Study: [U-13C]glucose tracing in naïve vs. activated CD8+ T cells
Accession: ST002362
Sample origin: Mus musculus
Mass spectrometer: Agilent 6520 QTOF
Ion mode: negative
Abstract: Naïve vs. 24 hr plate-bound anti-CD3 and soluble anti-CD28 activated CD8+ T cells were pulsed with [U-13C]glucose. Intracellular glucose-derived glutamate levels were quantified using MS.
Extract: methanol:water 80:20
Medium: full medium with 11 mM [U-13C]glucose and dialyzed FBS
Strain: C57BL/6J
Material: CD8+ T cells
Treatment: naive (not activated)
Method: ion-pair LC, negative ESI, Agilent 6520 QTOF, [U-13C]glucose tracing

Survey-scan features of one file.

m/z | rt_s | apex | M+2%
405.017 | 213 | 2.3e3 | -
339.011 | 213 | 2.3e3 | -
279.003 | 213 | 1.8e3 | -
471.018 | 213 | 1.7e3 | -
251.004 | 213 | 1.6e3 | -
271.010 | 213 | 1.5e3 | -
239.005 | 213 | 1.5e3 | -
136.892 | 213 | 1.1e3 | -
301.014 | 213 | 2.3e3 | -
211.000 | 213 | 1.5e3 | -
501.022 | 213 | 1.3e3 | -
499.019 | 213 | 1.3e3 | -
327.006 | 213 | 2.4e3 | -
423.011 | 213 | 2.3e3 | -
465.026 | 213 | 1.6e3 | -
165.017 | 214 | 2.7e3 | -
144.042 | 214 | 2.5e3 | -
265.001 | 214 | 2.4e3 | -
351.013 | 214 | 2.1e3 | -
223.007 | 214 | 1.9e3 | -
453.020 | 214 | 1.5e3 | -
501.028 | 214 | 1.4e3 | -
261.012 | 214 | 1.1e3 | -
134.895 | 214 | 3.0e3 | -
361.008 | 214 | 2.4e3 | -
401.021 | 214 | 2.0e3 | -
371.014 | 214 | 1.9e3 | -
212.997 | 214 | 1.7e3 | -
243.000 | 214 | 1.5e3 | -
489.020 | 214 | 1.5e3 | -
215.004 | 214 | 1.1e3 | -
333.014 | 214 | 2.0e3 | -
551.030 | 214 | 1.5e3 | -
459.023 | 214 | 1.5e3 | -
449.017 | 214 | 1.9e3 | -
461.020 | 214 | 1.5e3 | -
565.030 | 214 | 1.3e3 | -
377.015 | 215 | 1.8e3 | -
503.022 | 215 | 1.4e3 | -
577.035 | 215 | 1.2e3 | -
323.015 | 215 | 2.4e3 | -
101.022 | 215 | 2.0e3 | -
143.034 | 215 | 1.8e3 | -
345.012 | 215 | 1.7e3 | -
483.027 | 215 | 1.5e3 | -
207.008 | 215 | 1.5e3 | -
547.031 | 215 | 1.2e3 | -
579.032 | 215 | 1.1e3 | -
299.017 | 215 | 3.0e3 | -
343.010 | 215 | 2.4e3 | -
533.028 | 215 | 1.5e3 | -
581.010 | 215 | 1.5e3 | -
517.023 | 215 | 1.2e3 | -
197.003 | 215 | 1.1e3 | -
341.008 | 215 | 3.0e3 | -
401.018 | 215 | 2.0e3 | -
257.005 | 215 | 1.9e3 | -
409.017 | 215 | 1.8e3 | -
545.028 | 215 | 1.5e3 | -
435.012 | 215 | 1.5e3 | -
543.028 | 215 | 1.3e3 | -
521.022 | 215 | 1.2e3 | -
233.015 | 215 | 1.2e3 | -
553.030 | 215 | 1.1e3 | -
571.026 | 215 | 1.1e3 | -
373.015 | 216 | 2.8e3 | -
407.012 | 216 | 1.7e3 | -
393.016 | 216 | 1.7e3 | -
191.009 | 216 | 1.6e3 | -
537.025 | 216 | 1.5e3 | -
541.034 | 216 | 1.2e3 | -
305.012 | 216 | 2.1e3 | -
451.022 | 216 | 1.8e3 | -
499.021 | 216 | 1.6e3 | -
293.006 | 216 | 1.6e3 | -
519.026 | 216 | 1.5e3 | -
313.013 | 216 | 1.8e3 | -
459.028 | 216 | 1.4e3 | -
175.007 | 216 | 1.1e3 | -
295.025 | 216 | 2.7e3 | -
287.007 | 216 | 2.3e3 | -
333.012 | 217 | 1.9e3 | -
275.008 | 217 | 1.6e3 | -
263.007 | 217 | 1.6e3 | -
443.024 | 217 | 1.5e3 | -
134.963 | 217 | 3.1e3 | -
253.003 | 217 | 2.1e3 | -
337.015 | 217 | 2.1e3 | -
207.005 | 217 | 1.7e3 | -
477.027 | 217 | 1.6e3 | -
239.005 | 217 | 1.3e3 | -
203.031 | 217 | 1.3e3 | -
218.102 | 217 | 1.3e3 | -
631.015 | 217 | 1.2e3 | -
226.010 | 217 | 1.1e3 | -
197.809 | 217 | 2.3e3 | -
227.967 | 217 | 2.2e3 | -
447.021 | 217 | 1.7e3 | -
293.182 | 217 | 1.7e3 | -
407.016 | 217 | 1.5e3 | -
